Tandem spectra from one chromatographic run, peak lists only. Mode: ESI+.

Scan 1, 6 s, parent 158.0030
strong (>30%): 97.0079 106.9922 125.0026 128.9507
medium (5-30%): 113.9638 116.0708 131.9742 135.9452 146.9612 153.9558

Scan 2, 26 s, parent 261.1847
strong (>30%): 261.1847
medium (5-30%): 149.0232 205.1249
weak (<5%): 116.0536 120.0819 171.8789 183.9691 220.9557

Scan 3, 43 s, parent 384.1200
strong (>30%): 252.0723
medium (5-30%): 136.0632 162.0772 188.0565 234.0623 253.0741 305.1562 367.1122 384.1149
weak (<5%): 206.0698

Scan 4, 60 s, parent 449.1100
strong (>30%): 207.0540 233.0697 277.0955 449.1147
medium (5-30%): 120.0823 163.0276 189.0428 251.0798 278.0990 349.1834

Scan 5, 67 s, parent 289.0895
strong (>30%): 259.1149 289.0891
medium (5-30%): 177.0432 199.0865 217.0969 221.0692 231.0837
weak (<5%): 133.0171 247.0842 273.0932

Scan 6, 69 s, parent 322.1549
strong (>30%): 303.1411 304.1444 322.1552
medium (5-30%): 305.1460
weak (<5%): 277.0954 303.1081

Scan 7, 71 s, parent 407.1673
strong (>30%): 89.0602 124.9999 133.0859 169.0259
medium (5-30%): 98.9846 177.1120 213.0517 257.0776 301.1049
weak (<5%): 287.1510

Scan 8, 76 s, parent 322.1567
strong (>30%): 303.1409 304.1443
medium (5-30%): 305.1461 322.1572
weak (<5%): 120.0809 277.0951 300.0209

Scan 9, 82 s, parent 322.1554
strong (>30%): 303.1410 304.1444
medium (5-30%): 305.1462
weak (<5%): 120.0807 233.0693 277.0951

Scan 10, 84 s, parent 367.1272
strong (>30%): 321.1217
medium (5-30%): 207.0538 233.0694 251.0798 277.0954 322.1250
weak (<5%): 163.0277 189.0432 278.0987

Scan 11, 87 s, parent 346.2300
strong (>30%): 86.0969 199.1803
medium (5-30%): 87.1011 129.1022 185.0520 200.1839 201.1263 215.1392 227.1751 229.1180

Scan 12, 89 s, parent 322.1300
strong (>30%): 303.1412 304.1445
medium (5-30%): 305.1462
weak (<5%): 120.0807 207.0538 277.0999 303.0934 303.1083

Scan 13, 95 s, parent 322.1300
strong (>30%): 303.1411 304.1445
medium (5-30%): 305.1461
weak (<5%): 263.1399 277.0948

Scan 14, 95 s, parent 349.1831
strong (>30%): 349.1831
medium (5-30%): 317.1203
weak (<5%): 86.0970 120.0822 261.1306 262.0165 263.0617 293.0732 318.1240 319.1155

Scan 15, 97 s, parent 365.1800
strong (>30%): 347.1673 365.1779
medium (5-30%): 120.0809 233.0696 251.0801 277.0955 321.1217 348.1705
weak (<5%): 86.0957 207.0538

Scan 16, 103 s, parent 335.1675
strong (>30%): 303.1411 335.1672
medium (5-30%): 304.1444

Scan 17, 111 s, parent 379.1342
strong (>30%): 347.1673
medium (5-30%): 207.0540 233.0693 251.0800 277.0955 321.1275 348.1706
weak (<5%): 163.0277 221.0695 278.0984

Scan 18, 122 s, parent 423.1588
strong (>30%): 391.1935
medium (5-30%): 207.0539 233.0696 277.0955 321.1220 392.1969
weak (<5%): 251.0798 365.1567 391.1446

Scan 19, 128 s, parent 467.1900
strong (>30%): 435.2195 467.1927
medium (5-30%): 436.2228
weak (<5%): 86.0969 207.0543 233.0692 251.0808 277.0961 365.1464 409.1776

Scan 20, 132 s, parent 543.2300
strong (>30%): 497.2265
medium (5-30%): 163.0275 207.0539 233.0694 251.0800 277.0955 303.1110 321.1217 453.2000 498.2299

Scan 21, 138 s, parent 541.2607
strong (>30%): 541.2618
weak (<5%): 120.0810

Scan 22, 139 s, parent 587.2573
strong (>30%): 541.2525
medium (5-30%): 163.0275 207.0538 233.0693 251.0798 277.0954 303.1108 321.1216 497.2262 542.2558

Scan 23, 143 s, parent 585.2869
strong (>30%): 585.2878
weak (<5%): 584.2946

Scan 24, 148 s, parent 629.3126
strong (>30%): 629.3140
weak (<5%): 79.0547 81.0340 81.0703 83.0496 91.0545 93.0702 95.0495 105.0701 131.0856

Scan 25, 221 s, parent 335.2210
strong (>30%): 79.0549 81.0704 91.0547 93.0703 95.0859 105.0703 119.0857 121.1013 143.1066 317.2132

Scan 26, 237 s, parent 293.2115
strong (>30%): 81.0704 93.0703 95.0495 95.0859 99.0808 133.1011 151.1116 175.1116 235.1324 277.2157

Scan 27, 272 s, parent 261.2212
strong (>30%): 95.0859 121.1013 161.1323 243.2105 261.2252
medium (5-30%): 81.0704 93.0703 109.1014 145.1011 147.1167

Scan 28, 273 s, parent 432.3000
strong (>30%): 136.0617 137.0457
medium (5-30%): 415.2696 432.2971
weak (<5%): 81.0704 95.0859 279.2316

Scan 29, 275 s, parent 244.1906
strong (>30%): 81.0704 90.0554 109.1014 111.0807 125.0962 153.0909 171.1015 173.1173 226.1800 244.1943

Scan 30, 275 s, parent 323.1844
strong (>30%): 95.0496 145.1011 323.1827
medium (5-30%): 81.0704 93.0703 105.0702 117.0701 119.0857 133.1012 203.1429

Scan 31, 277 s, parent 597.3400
strong (>30%): 349.1830 411.1386 597.3378
medium (5-30%): 89.0602 133.0859 331.1722 350.1864 412.1420
weak (<5%): 87.0445 287.1464

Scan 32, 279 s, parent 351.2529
strong (>30%): 81.0704 93.0703 95.0859 105.0702 107.0858 119.0856 147.1167 161.1323 259.2053 277.2158

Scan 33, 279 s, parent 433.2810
strong (>30%): 136.0618 137.0457
medium (5-30%): 98.9846 138.0499 415.2698
weak (<5%): 81.0705 105.0702 416.2730

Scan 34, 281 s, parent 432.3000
strong (>30%): 136.0618 137.0457
medium (5-30%): 415.2696 432.2969
weak (<5%): 81.0704 105.0701 133.0648 141.1272

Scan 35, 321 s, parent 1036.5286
strong (>30%): 91.0546 93.0702 95.0859 105.0701 119.0856 131.0854 359.2728 419.2931 479.3144 539.3358

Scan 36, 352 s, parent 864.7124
strong (>30%): 283.2626
medium (5-30%): 255.2314 284.2660 311.2937

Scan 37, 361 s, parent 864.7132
strong (>30%): 283.2626
medium (5-30%): 255.2313 284.2658 311.2937
weak (<5%): 256.2348 312.2970

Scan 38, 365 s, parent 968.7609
strong (>30%): 255.2313 283.2626
medium (5-30%): 227.2001 256.2347 284.2659 311.2936 312.2971
weak (<5%): 87.0444 313.3000 968.7626

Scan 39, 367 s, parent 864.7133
strong (>30%): 283.2628
medium (5-30%): 255.2315 284.2661 311.2939 312.2973
weak (<5%): 256.2348 864.7142

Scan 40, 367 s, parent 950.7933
strong (>30%): 297.2783 311.2939
medium (5-30%): 283.2627 298.2817 312.2971 325.3095
weak (<5%): 89.0601 95.0859 133.0860 950.7860

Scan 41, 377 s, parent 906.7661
strong (>30%): 297.2784 311.2939
medium (5-30%): 283.2627 298.2816 312.2972 325.3094 339.3254 340.3287
weak (<5%): 89.0602 906.7626

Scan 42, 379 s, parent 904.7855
strong (>30%): 297.2782 311.2939 339.3252
medium (5-30%): 283.2626 312.2972 340.3285
weak (<5%): 89.0601

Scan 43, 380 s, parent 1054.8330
strong (>30%): 269.2471 283.2627 297.2783 311.2939
medium (5-30%): 89.0602 270.2506 284.2661 298.2816 312.2974 1054.8329

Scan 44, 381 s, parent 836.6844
strong (>30%): 255.2316 283.2628
medium (5-30%): 227.2003 256.2350 284.2661 311.2939
weak (<5%): 836.6821

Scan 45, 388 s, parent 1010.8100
strong (>30%): 269.2472 283.2628 297.2784 311.2940
medium (5-30%): 89.0602 270.2507 284.2662 298.2817 312.2973 1010.8071

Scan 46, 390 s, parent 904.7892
strong (>30%): 311.2940 339.3254
medium (5-30%): 283.2627 297.2783 312.2973 340.3287
weak (<5%): 367.3564

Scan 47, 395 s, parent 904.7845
strong (>30%): 311.2938 339.3252
medium (5-30%): 283.2626 297.2779 312.2971 340.3284 367.3565
weak (<5%): 904.7785

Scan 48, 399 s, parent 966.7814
strong (>30%): 269.2470 283.2628 297.2782 311.2939
medium (5-30%): 95.0859 270.2505 284.2660 298.2814 312.2972
weak (<5%): 89.0602

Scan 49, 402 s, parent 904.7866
strong (>30%): 311.2939 339.3253
medium (5-30%): 270.3149 283.2627 312.2972 340.3285 367.3564
weak (<5%): 87.0445 904.7765

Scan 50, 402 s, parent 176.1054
strong (>30%): 82.0539 134.0713 135.0792 176.1057
medium (5-30%): 93.0452 94.0531 95.0618 108.0697 122.0727 136.0882

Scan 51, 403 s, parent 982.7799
strong (>30%): 269.2470 283.2626
medium (5-30%): 117.0911 241.2155 255.2314 270.2505 284.2659 297.2782 311.2939 982.7800

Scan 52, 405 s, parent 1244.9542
strong (>30%): 283.2626 311.2939
medium (5-30%): 284.2660 312.2972
weak (<5%): 89.0601 95.0859

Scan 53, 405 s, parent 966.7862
strong (>30%): 269.2469 283.2626 297.2781 311.2937
medium (5-30%): 89.0601 270.2506 284.2662 298.2813 309.2779 312.2971

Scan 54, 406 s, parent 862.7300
strong (>30%): 297.2782 311.2938
medium (5-30%): 200.2369 283.2626 298.2815 312.2972 325.3096
weak (<5%): 89.0600 284.2658 862.7319

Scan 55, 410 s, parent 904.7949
strong (>30%): 311.2939 339.3252
medium (5-30%): 87.0446 131.0703 270.3150 271.3186 283.2627 312.2973 340.3286 367.3563

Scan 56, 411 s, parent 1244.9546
strong (>30%): 283.2627 311.2939
medium (5-30%): 284.2661 312.2972
weak (<5%): 89.0602

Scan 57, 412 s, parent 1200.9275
strong (>30%): 283.2626 311.2938
medium (5-30%): 284.2661 312.2971
weak (<5%): 89.0601 95.0859

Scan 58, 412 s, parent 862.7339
strong (>30%): 297.2783 311.2939
medium (5-30%): 200.2370 283.2627 298.2816 312.2971 325.3094
weak (<5%): 862.7352

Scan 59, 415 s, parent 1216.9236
strong (>30%): 283.2627
medium (5-30%): 255.2315 284.2661 311.2939
weak (<5%): 89.0602

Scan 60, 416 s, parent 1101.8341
strong (>30%): 1101.8350
medium (5-30%): 312.2975
weak (<5%): 98.9846 117.0911 175.1332 311.2938 313.3004 314.3024 817.5640 818.5667

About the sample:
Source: Homo sapiens
MS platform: Q Exactive
Preparation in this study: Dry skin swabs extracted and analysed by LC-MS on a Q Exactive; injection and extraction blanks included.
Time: 10 days since placement
Clinical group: post rupture
Material: skin swab, left hip (dry swab)
Title: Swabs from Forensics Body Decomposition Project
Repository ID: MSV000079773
